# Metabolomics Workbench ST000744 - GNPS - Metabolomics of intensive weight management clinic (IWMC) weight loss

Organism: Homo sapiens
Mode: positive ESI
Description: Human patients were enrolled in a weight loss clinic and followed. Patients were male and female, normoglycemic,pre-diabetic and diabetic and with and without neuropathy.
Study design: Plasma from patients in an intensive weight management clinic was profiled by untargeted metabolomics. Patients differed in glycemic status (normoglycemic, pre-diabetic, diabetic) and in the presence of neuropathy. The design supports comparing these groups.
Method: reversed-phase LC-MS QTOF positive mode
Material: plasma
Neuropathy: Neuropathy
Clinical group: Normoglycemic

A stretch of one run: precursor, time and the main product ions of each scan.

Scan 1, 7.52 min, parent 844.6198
m/z Abundance
182.163 1
184.071 2
282.278 1
300.293 1
369.348 1
441.285 1
639.585 1
646.613 1
659.595 1
661.556 3
664.623 7
682.639 15
784.502 1
784.556 1
785.554 14
785.651 1
786.604 23
826.681 1
841.937 1
844.625 100

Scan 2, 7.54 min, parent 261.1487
m/z Abundance
98.974 100
99.978 46
140.004 24
141.004 37
158.993 26
159.004 13
159.033 19
160.002 26
160.038 52
201.069 51
226.137 8

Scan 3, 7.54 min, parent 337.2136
m/z Abundance
59.062 100
279.100 3
337.216 57

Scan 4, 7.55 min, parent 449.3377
m/z Abundance
59.062 63
162.943 5
184.075 2
262.249 6
410.299 10
419.314 43
419.811 2
419.830 6
449.339 100

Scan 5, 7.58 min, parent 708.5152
m/z Abundance
439.192 2
495.269 5
551.303 1
551.333 3
551.369 1
575.485 1
593.565 1
607.391 11
607.435 1
651.216 1
663.456 22
664.471 1
667.212 1
667.246 2
708.513 100

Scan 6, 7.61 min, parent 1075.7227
m/z Abundance
355.068 2
373.094 3
413.267 13
685.432 100
1040.293 2
1075.713 75

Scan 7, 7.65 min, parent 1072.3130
m/z Abundance
147.067 1
221.085 1
223.069 1
266.998 2
281.049 3
297.082 2
341.018 3
341.039 1
355.070 13
371.100 12
415.032 1
429.088 10
445.118 8
503.110 6
519.130 1
519.153 1
577.129 2
593.186 1
663.462 2
664.459 4
665.443 1
665.468 1
665.494 1
682.520 1
799.173 1
810.671 1
815.230 1
1012.611 2
1021.223 1
1021.266 1
1037.271 10
1037.332 1
1068.878 1
1072.311 100

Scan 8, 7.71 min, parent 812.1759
m/z Abundance
184.073 100
185.077 7
627.579 10
627.615 4
628.591 18
629.542 8
629.585 12
652.594 6
750.574 12
751.581 14
752.591 15
753.559 43
753.627 6
777.603 5
787.671 19
788.676 23
809.656 46
810.656 43

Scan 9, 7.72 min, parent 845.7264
m/z Abundance
184.073 15
787.603 3
787.671 100
845.718 29

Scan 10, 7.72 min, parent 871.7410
m/z Abundance
184.073 15
813.687 100
871.738 18

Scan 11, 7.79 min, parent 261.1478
m/z Abundance
54.990 5
59.061 5
93.073 3
98.975 100
99.014 7
99.981 22
99.989 3
139.999 19
140.006 4
141.005 27
158.997 14
159.023 11
159.034 4
159.997 11
160.038 19
191.087 10
200.065 20
201.061 22
203.118 10
220.081 10
243.136 3
243.152 8
244.124 5
261.148 17

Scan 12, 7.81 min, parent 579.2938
m/z Abundance
301.141 100
579.298 17

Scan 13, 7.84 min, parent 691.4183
m/z Abundance
301.141 30
413.268 100
691.423 35

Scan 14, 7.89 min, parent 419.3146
m/z Abundance
57.074 9
59.063 2
71.082 5
71.088 3
85.098 7
127.143 9
149.016 10
149.025 42
275.169 56
301.134 32
383.336 20
402.358 28
419.320 100

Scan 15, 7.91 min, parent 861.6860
m/z Abundance
184.072 6
185.077 2
186.077 1
678.621 9
764.586 2
802.615 11
802.649 1
802.692 5
802.742 1
803.627 1
803.692 43
803.768 1
823.672 9
824.658 4
824.691 5
861.680 100

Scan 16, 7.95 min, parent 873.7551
m/z Abundance
184.072 16
690.579 5
690.610 3
814.583 44
814.651 2
814.706 4
815.596 3
815.696 100
823.684 2
870.847 3

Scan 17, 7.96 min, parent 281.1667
m/z Abundance
93.036 2
121.030 4
122.031 4
123.032 5
149.023 59
150.026 91
151.028 100
205.086 4
206.087 3
207.092 16
281.170 23

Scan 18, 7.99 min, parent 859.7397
m/z Abundance
184.072 14
801.687 100
859.729 26

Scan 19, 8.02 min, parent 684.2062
m/z Abundance
147.065 1
207.032 2
221.085 4
267.000 2
281.051 3
295.105 1
324.989 1
341.018 16
355.067 11
400.988 2
429.089 26
475.002 1
489.063 1
651.150 1
682.027 1
684.207 100

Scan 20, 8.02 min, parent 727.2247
m/z Abundance
59.061 15
327.230 21
449.368 24
544.488 17
642.558 7
645.517 22
645.542 25
645.564 11
665.494 7
665.519 67
669.476 11
669.510 51
686.406 15
686.453 100

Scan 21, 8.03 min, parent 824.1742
m/z Abundance
184.072 7
640.600 37
641.603 48
764.595 63
765.600 100

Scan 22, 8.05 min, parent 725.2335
m/z Abundance
59.063 3
335.126 8
339.276 4
413.270 7
542.489 3
607.388 4
609.374 3
609.402 5
643.527 100
664.443 4
665.462 25
665.531 3
666.450 9
666.484 11
666.500 7
708.494 2
725.231 28

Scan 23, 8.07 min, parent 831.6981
m/z Abundance
184.072 11
185.077 1
186.079 1
282.279 1
576.510 1
648.496 1
648.522 1
651.648 3
668.653 2
669.662 6
772.483 1
775.540 1
813.687 1
823.672 1
824.673 1
826.686 1
831.695 100

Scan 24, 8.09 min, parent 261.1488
m/z Abundance
88.109 9
98.975 100
99.976 15
99.990 19
140.004 29
141.007 29
159.996 37
201.056 21
244.168 15
261.151 16

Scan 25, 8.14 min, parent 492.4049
m/z Abundance
101.110 3
102.128 100
149.019 3
149.059 9
163.109 3
167.070 2
363.179 2
391.290 2
419.361 12
475.418 14

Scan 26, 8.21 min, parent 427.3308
m/z Abundance
59.063 1
77.037 1
86.099 2
95.086 2
105.030 4
118.923 3
162.945 19
184.068 4
185.113 7
185.130 2
203.123 2
222.016 11
262.986 3
264.252 3
264.272 9
264.286 4
297.245 5
324.322 2
341.125 2
344.983 4
383.181 14
391.299 2
418.324 39
418.822 2
427.326 100

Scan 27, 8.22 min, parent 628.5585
m/z Abundance
57.075 2
149.026 1
183.171 1
211.206 1
262.251 4
262.267 2
264.273 1
278.217 1
280.267 2
309.286 2
313.266 2
313.275 2
341.255 2
355.282 10
383.318 39
411.347 58
439.381 15
467.413 47
509.456 2
593.517 2
593.538 3
593.583 5
610.575 2
611.369 2
628.553 100

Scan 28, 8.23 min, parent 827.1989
m/z Abundance
125.000 3
184.072 56
185.075 5
615.616 2
632.606 5
632.634 3
654.612 7
654.635 5
655.601 2
655.640 2
778.609 11
778.632 7
779.614 16
779.653 4
797.640 2
815.699 100
816.701 95
817.692 3
817.728 7
825.030 2
827.190 59

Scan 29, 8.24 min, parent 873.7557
m/z Abundance
184.072 14
815.703 100
873.755 24

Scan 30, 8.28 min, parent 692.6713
m/z Abundance
59.062 6
262.254 1
301.141 10
302.143 7
413.269 22
414.269 36
616.599 2
692.666 100

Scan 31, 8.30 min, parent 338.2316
m/z Abundance
59.062 100
60.065 15
60.082 16
88.115 4
149.024 5
205.088 3
279.089 4
280.093 7
280.206 2
321.321 4

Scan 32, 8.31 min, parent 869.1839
m/z Abundance
184.072 5
654.615 4
717.619 4
778.600 8
778.615 10
779.606 3
782.566 4
804.636 3
809.680 3
810.621 9
811.612 26
811.687 4
837.685 100
838.670 10
838.729 2
841.596 16
841.638 8
842.606 2
869.183 34

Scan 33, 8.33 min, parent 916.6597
m/z Abundance
796.708 1
829.710 2
834.681 13
837.676 1
856.659 3
857.588 13
858.694 1
900.692 1
916.663 100

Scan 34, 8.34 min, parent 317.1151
m/z Abundance
59.067 1
98.979 3
256.952 7
256.982 13
257.244 3
282.256 2
300.151 4
317.118 100

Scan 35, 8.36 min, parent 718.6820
m/z Abundance
59.063 7
71.063 1
184.071 14
284.286 1
328.284 4
339.284 4
683.617 18
701.475 6
718.683 100

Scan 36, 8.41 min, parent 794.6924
m/z Abundance
132.140 3
184.075 8
252.275 1
264.267 13
389.319 1
495.390 1
503.414 1
602.593 2
614.617 4
616.619 1
616.648 2
632.628 3
632.649 1
653.543 1
653.658 1
670.604 1
734.581 1
735.511 1
777.635 1
794.688 100

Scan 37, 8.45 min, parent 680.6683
m/z Abundance
59.062 9
439.201 5
495.264 16
551.324 17
604.605 3
607.391 23
663.454 74
680.667 100

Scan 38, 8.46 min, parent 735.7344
m/z Abundance
88.112 17
184.074 1
264.266 3
612.605 1
630.622 12
630.651 2
648.640 6
733.374 1
735.733 100

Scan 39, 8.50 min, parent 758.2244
m/z Abundance
147.064 2
184.073 3
207.032 1
221.084 3
267.000 1
281.051 15
295.102 1
326.967 1
341.019 7
355.070 5
415.037 5
429.091 9
475.008 1
503.107 14
741.197 1
758.225 100

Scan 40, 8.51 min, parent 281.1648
m/z Abundance
121.031 4
122.032 4
123.033 3
149.023 56
150.026 64
151.028 100
205.084 3
206.089 7
207.091 14
281.164 20
